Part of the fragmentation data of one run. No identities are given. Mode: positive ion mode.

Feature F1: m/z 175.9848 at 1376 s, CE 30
62.9907 15
86.0067 29
88.0221 999
89.0254 32
90.0180 23
98.9844 16
114.9570 85
115.9642 42
116.9725 30
117.9799 65
128.9507 16
130.0324 852
131.0357 58
132.0282 16
132.9670 35
143.9588 15
161.0104 30
161.9687 27

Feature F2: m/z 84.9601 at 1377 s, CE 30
56.0506 999
56.9659 56
67.0551 37
71.9531 90

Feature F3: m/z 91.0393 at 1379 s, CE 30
55.9353 104
56.0506 55
70.0661 78
72.0817 999
72.9380 311
73.0845 49

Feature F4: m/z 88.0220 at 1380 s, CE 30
56.0505 50
58.0659 28
59.0501 24
68.0503 18
69.0706 18
70.0661 999
72.9986 81

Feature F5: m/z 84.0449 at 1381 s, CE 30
55.0551 10
56.0506 197
56.9659 6
71.9530 8
84.0453 999

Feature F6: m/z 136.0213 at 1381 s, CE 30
55.9353 41
84.9604 24
90.9480 40
91.0550 88
107.0501 41
136.0217 999

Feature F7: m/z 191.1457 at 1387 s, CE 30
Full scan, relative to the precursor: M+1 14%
57.0708 482
59.0500 203
89.9405 167
93.0374 357
95.0167 105
105.9358 246
113.9640 92
117.0736 116
123.9460 112
127.9566 97
128.9507 999
135.0831 242
145.9666 218
146.9616 312
149.9603 237
159.9469 117
167.9725 93
177.9567 274

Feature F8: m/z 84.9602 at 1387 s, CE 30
56.0506 999
57.0344 84
68.0253 50
71.9529 100
84.9603 299

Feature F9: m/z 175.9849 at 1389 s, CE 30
86.0068 19
88.0221 999
89.0256 27
90.0182 16
95.0167 19
98.9844 16
114.9570 95
115.9641 48
116.9728 39
117.9799 90
128.9507 18
130.0325 888
131.0357 60
132.0282 17
132.9668 43
143.9588 18
161.0102 34
161.9706 32

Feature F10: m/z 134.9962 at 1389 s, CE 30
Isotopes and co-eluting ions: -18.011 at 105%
55.9353 336
71.9113 333
84.9604 563
91.0551 398
95.0501 548
107.0501 999

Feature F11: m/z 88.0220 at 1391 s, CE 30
56.0506 36
58.0659 22
60.0455 21
68.0503 26
69.0706 19
70.0661 999
72.9987 91

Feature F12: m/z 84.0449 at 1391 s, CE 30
55.0551 13
56.0506 176
56.9659 5
71.9524 7
84.0453 999

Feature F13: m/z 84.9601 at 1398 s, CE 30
53.0031 27
56.0506 999
56.9659 59
67.0551 39
68.0253 34
71.9530 76
84.9603 288

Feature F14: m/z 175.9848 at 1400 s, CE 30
86.0068 21
88.0221 999
89.0253 32
90.0182 16
94.0655 16
95.0167 14
98.9844 15
114.9568 102
115.9641 44
116.9728 42
117.9798 74
128.9507 15
130.0325 867
131.0358 59
132.9666 37
143.9588 14
161.0100 34
161.9707 19

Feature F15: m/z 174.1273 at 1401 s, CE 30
72.9378 137
88.0222 999
90.9481 51
97.9695 27
113.9640 298
116.9666 59
128.9507 27
130.0326 936
130.9813 35
131.9748 58
132.0801 28
141.9585 127
144.9980 42
148.9764 27
159.0129 452
160.0139 111
161.0092 46
174.1287 511

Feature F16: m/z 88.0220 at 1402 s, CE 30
56.0505 45
58.0659 26
59.0501 21
68.0503 25
70.0661 999
72.9986 71

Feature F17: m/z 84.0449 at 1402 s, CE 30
53.0031 5
55.0551 14
56.0506 198
56.9659 8
84.0453 999

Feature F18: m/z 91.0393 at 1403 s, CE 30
55.9353 97
70.0661 62
72.0817 999
72.9378 210
73.0845 74
91.0395 347

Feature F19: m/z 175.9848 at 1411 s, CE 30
62.9907 19
86.0068 22
88.0221 999
89.0255 37
90.0182 18
95.0167 18
114.9569 104
115.9643 49
116.9727 39
117.9800 85
128.9507 17
130.0325 891
131.0357 61
132.0282 15
132.9672 45
143.9588 18
161.0089 47
161.9707 25

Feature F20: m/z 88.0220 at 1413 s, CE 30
56.0506 41
58.0663 25
59.0501 20
68.0503 23
70.0661 999
72.9987 93

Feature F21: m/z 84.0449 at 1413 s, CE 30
55.0551 12
56.0506 187
56.9655 8
71.9530 8
84.0453 999

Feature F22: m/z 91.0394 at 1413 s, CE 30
55.9353 91
57.0582 35
58.0298 36
65.0394 43
70.0661 70
71.9084 66
72.0817 999
72.9378 226
73.0851 46

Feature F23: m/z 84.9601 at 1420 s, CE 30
56.0506 999
56.9660 95
67.0551 42
71.9524 109
84.9604 339

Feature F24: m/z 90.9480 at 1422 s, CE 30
55.9353 77
58.0298 33
60.0451 44
70.0661 55
72.0817 999
72.9377 241
73.0851 46
83.8892 30

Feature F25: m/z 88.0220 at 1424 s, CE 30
56.0505 42
58.0663 27
70.0661 999
72.9986 85

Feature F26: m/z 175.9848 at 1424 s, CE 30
57.0708 13
62.9907 14
86.0069 30
88.0221 999
89.0254 43
90.0182 16
98.9853 19
114.9568 80
115.9640 39
116.9728 36
117.9798 76
128.9507 17
130.0324 874
131.0360 59
132.0282 15
132.9671 37
161.0089 26
161.9708 23

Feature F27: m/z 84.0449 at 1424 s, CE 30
55.0551 12
56.0506 188
56.9655 9
71.9524 6
84.0453 999

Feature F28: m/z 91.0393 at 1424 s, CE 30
55.9353 110
60.0451 38
65.0394 34
70.0656 64
72.0817 999
72.9377 230
73.0845 60
77.0415 40

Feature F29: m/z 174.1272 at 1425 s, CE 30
72.9378 112
86.0068 29
88.0220 999
90.9487 46
97.9695 27
113.9639 200
116.9665 47
128.9507 28
130.0324 860
130.9825 42
131.9750 34
132.0817 40
141.9583 98
144.9981 32
159.0128 368
160.0136 97
161.0083 52
174.1286 441

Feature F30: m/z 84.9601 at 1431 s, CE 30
56.0506 999
56.9659 105
67.0551 31
68.0253 43
71.9529 98
84.9603 312

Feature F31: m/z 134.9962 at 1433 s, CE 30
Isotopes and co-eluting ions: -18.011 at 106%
55.9353 592
72.9378 373
84.9604 999
91.0550 820
95.0501 446
107.0501 996

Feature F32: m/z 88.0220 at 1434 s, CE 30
56.0505 34
58.0663 23
60.0451 17
68.0503 21
70.0661 999
72.9987 83

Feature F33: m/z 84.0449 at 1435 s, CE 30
55.0553 15
56.0506 176
71.9524 7
84.0453 999

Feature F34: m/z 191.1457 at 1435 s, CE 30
57.0709 686
59.0501 212
89.9405 141
90.9488 104
93.0374 486
95.0167 93
105.9347 266
107.9507 100
117.0736 118
127.9566 118
128.9508 999
135.0834 304
145.9668 237
146.9622 337
149.9607 252
159.9469 122
163.9776 145
177.9563 363

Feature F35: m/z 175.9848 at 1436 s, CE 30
77.0062 16
86.0069 28
88.0221 999
89.0254 41
90.0182 25
95.0167 20
98.9844 21
114.9570 122
115.9641 56
116.9731 42
117.9799 73
130.0325 945
131.0359 62
132.0282 19
132.9671 27
143.9588 16
161.0093 36
161.9707 21

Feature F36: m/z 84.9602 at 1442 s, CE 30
56.0506 999
56.9659 53
68.0253 28
71.9530 78
84.9604 287

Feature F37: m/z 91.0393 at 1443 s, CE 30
55.9353 86
56.0506 40
70.0661 74
72.0816 999
72.9376 168

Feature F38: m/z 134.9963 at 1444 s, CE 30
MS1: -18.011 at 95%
75.8830 244
84.9604 728
91.0550 441
107.0501 999

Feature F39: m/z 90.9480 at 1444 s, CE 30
55.9353 55
60.0455 68
63.0742 29
70.0661 67
72.0816 999
72.9378 228
73.0845 44

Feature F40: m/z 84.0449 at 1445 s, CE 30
55.0551 11
56.0506 180
56.9659 8
71.9530 8
84.0453 999

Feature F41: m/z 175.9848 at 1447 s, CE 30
62.9907 22
74.9383 18
77.0062 17
86.0068 20
88.0221 999
89.0257 30
90.0182 24
94.0655 16
95.0167 15
114.9570 99
115.9642 57
116.9728 41
117.9799 95
130.0325 872
131.0360 59
132.9673 46
161.0086 33
161.9707 25

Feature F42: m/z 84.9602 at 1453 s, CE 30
56.0506 999
57.0344 68
67.0551 26
71.9530 110
84.9604 291

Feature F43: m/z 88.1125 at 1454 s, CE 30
56.0506 36
58.0662 34
68.0503 20
70.0661 999
72.0451 25
72.9987 81

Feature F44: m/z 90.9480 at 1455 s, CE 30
51.9220 33
55.9353 39
60.0455 57
65.0394 34
70.0661 53
72.0817 999
72.9378 261
73.0851 61

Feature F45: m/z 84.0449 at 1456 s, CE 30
55.0551 15
56.0506 182
56.9659 5
71.9530 5
84.0453 999

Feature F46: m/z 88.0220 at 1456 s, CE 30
56.0502 31
58.0659 28
59.0501 22
68.0503 24
70.0661 999
72.9987 87

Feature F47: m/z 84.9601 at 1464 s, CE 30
56.0506 999
56.9659 69
67.0551 26
71.9530 78
84.9603 306

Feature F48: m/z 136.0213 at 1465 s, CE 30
55.9353 22
67.0202 21
68.9336 22
90.9488 23
91.0550 86
106.9440 31
107.0501 58
136.0216 999

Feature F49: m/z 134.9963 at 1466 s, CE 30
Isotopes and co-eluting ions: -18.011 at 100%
55.9353 537
60.0914 312
73.9098 281
84.9611 699
91.0550 787
95.0501 515
107.0501 999

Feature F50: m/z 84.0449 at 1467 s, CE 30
55.0551 13
56.0506 193
56.9659 6
71.9530 9
84.0453 999

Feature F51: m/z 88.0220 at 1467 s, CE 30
56.0506 31
58.0663 21
59.0501 20
60.0451 17
68.0503 21
70.0661 999
72.9986 89

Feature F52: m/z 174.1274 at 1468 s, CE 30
72.9380 98
80.9454 21
88.0222 999
89.9405 22
90.9480 45
98.9844 27
113.9640 200
116.9668 53
130.0325 892
130.9827 47
131.9752 41
132.0815 25
141.9585 89
156.9972 32
159.0128 358
160.0141 112
161.0107 48
174.1287 483

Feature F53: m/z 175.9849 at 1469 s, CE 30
57.0708 14
77.0062 13
86.0066 28
88.0221 999
89.0251 39
90.0182 16
95.0167 15
98.9844 17
114.9570 82
115.9642 40
116.9730 34
117.9797 61
130.0325 891
131.0358 55
132.0282 19
132.9669 32
161.0089 28
161.9707 17

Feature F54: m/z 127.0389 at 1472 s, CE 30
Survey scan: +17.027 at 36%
71.0498 127
81.0339 83
82.0662 198
83.0868 81
84.0819 65
100.0759 114
109.0289 122
110.0609 80
127.0391 999

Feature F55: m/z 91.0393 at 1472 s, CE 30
53.9143 47
55.9353 148
58.0298 42
60.0455 47
70.0661 65
71.9304 39
72.0817 999
72.9380 301
73.0851 84

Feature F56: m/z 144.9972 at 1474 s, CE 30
99.0451 999
103.3393 397
108.5725 417
125.5529 421
130.9827 623
144.9982 681

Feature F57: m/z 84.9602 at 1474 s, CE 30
56.0506 999
56.9655 81
68.0253 33
71.9524 110
84.9604 317

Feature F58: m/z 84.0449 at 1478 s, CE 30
55.0551 10
56.0506 198
56.9655 11
71.9530 8
84.0453 999

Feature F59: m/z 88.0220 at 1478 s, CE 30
56.0506 31
58.0659 27
68.0503 21
70.0661 999
72.9987 67

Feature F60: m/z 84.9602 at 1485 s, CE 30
56.0506 999
57.0344 64
67.0551 26
71.9524 58
84.9603 248

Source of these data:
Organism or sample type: Homo sapiens
MS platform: Agilent 6545 QTOF
Extract: 80% methanol
Material: breast cancer cells
Genotype: control (empty vector)
Strain: MDA-MB-231
Sample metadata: chromatography: Reversed phase; Agilent InfityLab Poroshell 120 SB-C18 (100 x 2.1mm, 2.7um)
Project: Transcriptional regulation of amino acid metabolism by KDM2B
